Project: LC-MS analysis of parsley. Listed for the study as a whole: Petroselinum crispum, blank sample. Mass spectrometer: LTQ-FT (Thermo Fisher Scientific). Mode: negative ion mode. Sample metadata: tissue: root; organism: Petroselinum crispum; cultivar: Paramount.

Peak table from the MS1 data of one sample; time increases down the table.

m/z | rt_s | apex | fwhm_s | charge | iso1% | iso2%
446.1384 | 1890 | 1.8e4 | 12 | - | - | -
549.1461 | 1890 | 1.6e4 | 14 | 1 | 25 | -
519.1354 | 1897 | 2.6e4 | 14 | 1 | 20 | 4
968.2824 | 1897 | 1.4e4 | 16 | 1 | 37 | -
485.0063 | 1902 | 7.0e4 | 30 | - | - | -
683.1126 | 1904 | 1.7e4 | 21 | 1 | 31 | -
449.1664 | 1904 | 1.6e4 | 28 | - | - | -
515.0169 | 1907 | 1.3e4 | 31 | 1 | 16 | -
472.1584 | 1911 | 2.1e4 | 14 | 1 | 21 | -
671.1497 | 1916 | 1.8e4 | 14 | 1 | 28 | 9
547.1304 | 1918 | 2.0e4 | 14 | 1 | 22 | -
483.1354 | 1918 | 1.4e4 | 17 | 1 | 18 | -
391.1608 | 1920 | 5.6e4 | 19 | 1 | 17 | 3
525.2189 | 1933 | 1.7e4 | 67 | 1 | 23 | -
469.1925 | 1949 | 1.7e4 | 29 | 1 | 20 | -
411.1268 | 1951 | 5.6e4 | 25 | 1 | 14 | -
599.1979 | 1960 | 2.6e4 | 13 | 1 | 27 | -
731.2610 | 1962 | 1.6e4 | 14 | 1 | 33 | -
413.1663 | 1964 | 1.7e4 | 16 | 1 | 18 | -
585.2188 | 1964 | 1.4e4 | 18 | - | - | -
771.1984 | 1967 | 2.6e4 | 23 | 1 | 34 | 7
569.2087 | 1967 | 1.3e4 | 25 | 1 | 21 | -
769.2400 | 1971 | 5.7e4 | 16 | 1 | 30 | 10
524.1257 | 1971 | 3.9e4 | 14 | 1 | 23 | -
539.1980 | 1971 | 2.2e4 | 18 | 1 | 27 | -
645.2608 | 1971 | 1.8e4 | 27 | - | - | -
483.1719 | 1976 | 5.9e4 | 27 | 1 | 19 | -
523.2033 | 1976 | 3.2e4 | 27 | 1 | 21 | -
545.1546 | 1976 | 2.9e4 | 29 | - | - | -
784.1491 | 1978 | 3.0e4 | 38 | - | - | -
519.1719 | 1978 | 2.9e4 | 29 | 1 | 25 | -
263.1136 | 1980 | 2.4e4 | 25 | 1 | 11 | -
615.2139 | 1982 | 5.4e4 | 15 | 1 | 24 | -
583.2031 | 1982 | 4.5e4 | 15 | 1 | 30 | -
739.2659 | 1982 | 4.0e4 | 11 | 1 | 29 | -
493.1925 | 1982 | 2.0e4 | 27 | 1 | 28 | -
307.1033 | 1985 | 2.4e4 | 31 | - | - | -
521.1511 | 1985 | 1.3e4 | 15 | 1 | 23 | -
524.1257 | 1991 | 4.1e4 | 15 | 1 | 20 | -
497.1067 | 1993 | 1.6e4 | 13 | 1 | 19 | 33
557.1721 | 1998 | 3.1e4 | 13 | 1 | 20 | -
494.1514 | 1998 | 2.5e4 | 13 | 1 | 17 | -
361.1503 | 2000 | 3.0e4 | 26 | 1 | 16 | -
667.2090 | 2000 | 2.2e4 | 24 | 1 | 28 | -
345.1191 | 2000 | 1.6e4 | 17 | 1 | 16 | -
583.2030 | 2004 | 4.7e4 | 15 | 1 | 30 | -
329.0878 | 2006 | 1.7e4 | 16 | 1 | 16 | -
585.2186 | 2009 | 2.6e4 | 14 | 1 | 32 | -
467.0500 | 2015 | 6.2e4 | 16 | 1 | 15 | 4
389.1088 | 2018 | 2.6e4 | 17 | 1 | 18 | -
775.1933 | 2018 | 1.5e4 | 13 | 1 | 34 | -
407.1723 | 2020 | 6.3e4 | 14 | 1 | 23 | -
599.0922 | 2020 | 5.0e4 | 17 | 1 | 26 | 5
387.0931 | 2020 | 4.1e4 | 14 | 1 | 14 | -
343.1032 | 2020 | 2.6e4 | 14 | 1 | 19 | -
383.1016 | 2022 | 5.1e4 | 29 | 1 | 14 | -
449.1664 | 2022 | 3.4e4 | 25 | 1 | 18 | -
515.1041 | 2024 | 1.5e4 | 13 | 1 | 29 | -
527.2346 | 2029 | 6.2e4 | 23 | 1 | 25 | -
829.2152 | 2029 | 5.0e4 | 11 | 1 | 35 | 13
457.1350 | 2029 | 1.6e4 | 9 | - | - | -
872.2465 | 2031 | 1.9e4 | 26 | - | - | -
829.2437 | 2031 | 1.3e4 | 11 | 1 | 39 | -
525.2191 | 2036 | 1.3e4 | 30 | - | - | -
679.2089 | 2040 | 2.8e4 | 12 | 1 | 26 | -
475.1456 | 2042 | 4.7e4 | 14 | 1 | 24 | -
907.2357 | 2042 | 1.6e4 | 11 | 1 | 40 | -
1039.2794 | 2042 | 1.4e4 | 11 | 1 | 49 | -
755.2616 | 2042 | 1.4e4 | 12 | 1 | 34 | -
934.2467 | 2043 | 6.5e4 | 12 | 1 | 42 | 13
833.2358 | 2043 | 5.6e4 | 19 | 1 | 35 | 10
889.3334 | 2045 | 2.4e4 | 23 | 1 | 38 | 13
457.1352 | 2045 | 2.0e4 | 21 | 1 | 22 | -
830.2194 | 2045 | 1.8e4 | 10 | - | - | -
503.1409 | 2047 | 5.3e4 | 26 | 1 | 25 | -
599.0925 | 2047 | 3.6e4 | 14 | 1 | 29 | -
903.2769 | 2048 | 3.6e4 | 14 | 1 | 48 | 14
934.2828 | 2048 | 2.1e4 | 10 | 1 | 56 | -
1013.3148 | 2048 | 2.0e4 | 14 | 1 | 46 | -
513.2189 | 2048 | 1.4e4 | 30 | - | - | -
881.3287 | 2050 | 1.3e4 | 19 | 1 | 49 | -
531.1356 | 2052 | 3.5e4 | 14 | 1 | 21 | -
863.2832 | 2052 | 3.2e4 | 12 | 1 | 43 | -
648.2143 | 2052 | 2.6e4 | 16 | 1 | 27 | -
508.1309 | 2052 | 2.2e4 | 14 | 1 | 27 | -
614.1808 | 2052 | 2.0e4 | 26 | - | - | -
579.1569 | 2052 | 1.7e4 | 30 | 1 | 19 | -
430.1568 | 2057 | 1.9e4 | 16 | 1 | 13 | -
367.1609 | 2059 | 5.4e4 | 25 | 1 | 18 | -
887.3035 | 2059 | 1.7e4 | 11 | 1 | 44 | -
613.1773 | 2061 | 6.3e4 | 26 | - | - | -
393.1766 | 2061 | 4.7e4 | 15 | 1 | 17 | -
1039.3160 | 2061 | 1.7e4 | 11 | 1 | 41 | -
582.1677 | 2063 | 2.6e4 | 13 | 1 | 21 | -
555.1486 | 2063 | 1.4e4 | 13 | 1 | 21 | 32
937.2836 | 2063 | 1.3e4 | 12 | 1 | 44 | -
417.1402 | 2065 | 6.9e4 | 16 | 1 | 16 | -
463.1458 | 2065 | 4.4e4 | 16 | 1 | 17 | -
695.2400 | 2067 | 3.9e4 | 20 | 1 | 26 | 6
503.1773 | 2067 | 1.6e4 | 25 | 1 | 27 | -
